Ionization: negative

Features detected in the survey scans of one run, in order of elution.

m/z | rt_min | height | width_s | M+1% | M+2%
145.931 | 3.09 | 8.1e0 | 8 | - | -
445.123 | 3.09 | 1.0e1 | 3 | - | -
118.992 | 3.09 | 5.1e0 | 5 | - | -
156.899 | 3.11 | 5.0e0 | 6 | - | -
490.971 | 3.13 | 4.2e1 | 3 | - | -
520.966 | 3.13 | 3.2e1 | 3 | - | -
514.968 | 3.13 | 2.1e1 | 4 | - | -
152.901 | 3.13 | 2.1e1 | 4 | - | -
134.990 | 3.13 | 8.1e0 | 4 | - | -
863.090 | 3.14 | 3.8e1 | 3 | - | -
458.048 | 3.15 | 1.4e1 | 3 | - | -
472.029 | 3.15 | 1.4e1 | 3 | - | -
179.060 | 3.15 | 7.1e0 | 5 | - | -
476.992 | 3.16 | 2.8e1 | 4 | - | -
101.028 | 3.16 | 1.9e1 | 3 | - | -
361.060 | 3.16 | 1.6e1 | 3 | - | -
115.925 | 3.16 | 7.1e0 | 4 | - | -
475.024 | 3.17 | 2.8e1 | 3 | - | -
378.062 | 3.17 | 2.7e1 | 3 | - | -
474.017 | 3.17 | 2.1e1 | 3 | - | -
103.922 | 3.18 | 1.3e1 | 14 | - | -
137.011 | 3.20 | 5.0e1 | 10 | - | -
605.163 | 3.20 | 4.2e1 | 3 | 36 | -
401.992 | 3.20 | 3.6e1 | 3 | - | -
116.931 | 3.20 | 2.7e1 | 16 | - | -
411.936 | 3.20 | 2.1e1 | 4 | - | -
373.041 | 3.21 | 5.8e1 | 2 | - | -
109.031 | 3.21 | 4.3e1 | 4 | - | -
108.024 | 3.22 | 4.6e1 | 3 | - | -
385.123 | 3.22 | 4.5e1 | 4 | - | -
337.982 | 3.22 | 2.3e1 | 3 | - | -
429.000 | 3.22 | 7.1e0 | 4 | - | -
564.028 | 3.23 | 3.3e1 | 2 | - | -
116.052 | 3.23 | 1.1e1 | 3 | - | -
645.111 | 3.23 | 5.1e0 | 5 | - | -
183.016 | 3.24 | 2.0e1 | 9 | - | -
430.150 | 3.24 | 5.1e0 | 4 | - | -
161.040 | 3.25 | 1.2e1 | 3 | - | -
134.991 | 3.25 | 9.7e0 | 3 | - | -
479.041 | 3.25 | 7.1e0 | 2 | - | -
193.053 | 3.26 | 2.3e1 | 3 | - | -
500.192 | 3.26 | 5.1e0 | 5 | - | -
103.922 | 3.27 | 1.5e1 | 8 | - | -
101.943 | 3.27 | 5.2e0 | 4 | - | -
134.871 | 3.27 | 4.1e0 | 4 | - | -
152.898 | 3.28 | 8.1e0 | 4 | - | -
784.154 | 3.29 | 6.7e1 | 9 | 41 | -
112.986 | 3.30 | 6.3e0 | 9 | - | -
372.049 | 3.31 | 5.4e1 | 4 | - | -
766.145 | 3.31 | 4.4e1 | 3 | - | -
812.199 | 3.31 | 1.3e1 | 4 | - | -
306.072 | 3.31 | 6.1e0 | 5 | - | -
611.166 | 3.31 | 6.1e0 | 3 | - | -
837.072 | 3.33 | 1.0e1 | 6 | - | -
581.192 | 3.35 | 4.9e1 | 2 | - | -
116.929 | 3.37 | 2.6e1 | 8 | - | -
103.925 | 3.37 | 9.1e0 | 4 | - | -
563.042 | 3.39 | 6.4e1 | 2 | - | -
116.932 | 3.39 | 3.2e1 | 14 | - | -
642.987 | 3.41 | 6.4e1 | 4 | - | -
1093.062 | 3.41 | 3.4e1 | 3 | - | -
247.849 | 3.41 | 3.0e1 | 4 | - | -
194.930 | 3.41 | 2.5e1 | 3 | - | -
654.146 | 3.41 | 1.5e1 | 6 | - | -
467.048 | 3.41 | 1.2e1 | 6 | - | -
1396.103 | 3.42 | 6.6e1 | 3 | - | -
152.901 | 3.42 | 3.9e1 | 5 | - | -
489.036 | 3.42 | 3.3e1 | 4 | - | -
344.909 | 3.42 | 1.8e1 | 6 | - | -
210.901 | 3.42 | 1.5e1 | 6 | - | -
952.029 | 3.42 | 5.2e1 | 3 | - | -
721.008 | 3.42 | 5.0e1 | 3 | - | -
597.943 | 3.42 | 5.0e1 | 2 | - | -
517.024 | 3.42 | 3.6e1 | 5 | - | -
813.145 | 3.42 | 3.0e1 | 3 | - | -
226.880 | 3.42 | 2.6e1 | 3 | - | -
205.045 | 3.42 | 2.5e1 | 3 | - | -
936.088 | 3.42 | 2.5e1 | 2 | - | -
800.052 | 3.43 | 5.2e1 | 4 | - | -
502.983 | 3.43 | 2.3e1 | 5 | - | -
452.057 | 3.44 | 6.5e1 | 3 | - | -
537.206 | 3.44 | 4.4e1 | 3 | - | -
785.162 | 3.46 | 2.4e1 | 8 | - | -
103.921 | 3.47 | 1.1e1 | 8 | - | -
190.934 | 3.47 | 5.1e0 | 2 | - | -
766.146 | 3.48 | 4.1e0 | 3 | - | -
183.018 | 3.49 | 1.7e1 | 4 | - | -
118.997 | 3.49 | 5.1e0 | 4 | - | -
352.109 | 3.53 | 5.4e1 | 3 | - | -
523.068 | 3.53 | 1.6e1 | 3 | - | -
137.012 | 3.54 | 4.3e1 | 23 | - | -
429.145 | 3.54 | 2.1e1 | 4 | - | -
146.945 | 3.54 | 1.1e1 | 4 | - | -
1217.428 | 3.54 | 5.1e0 | 4 | - | -
374.040 | 3.55 | 7.1e0 | 3 | - | -
247.071 | 3.56 | 3.4e1 | 5 | - | -
771.203 | 3.56 | 1.1e1 | 4 | - | -
183.015 | 3.57 | 1.2e1 | 3 | - | -
173.873 | 3.59 | 8.3e0 | 6 | - | -
451.059 | 3.59 | 3.7e1 | 3 | - | -
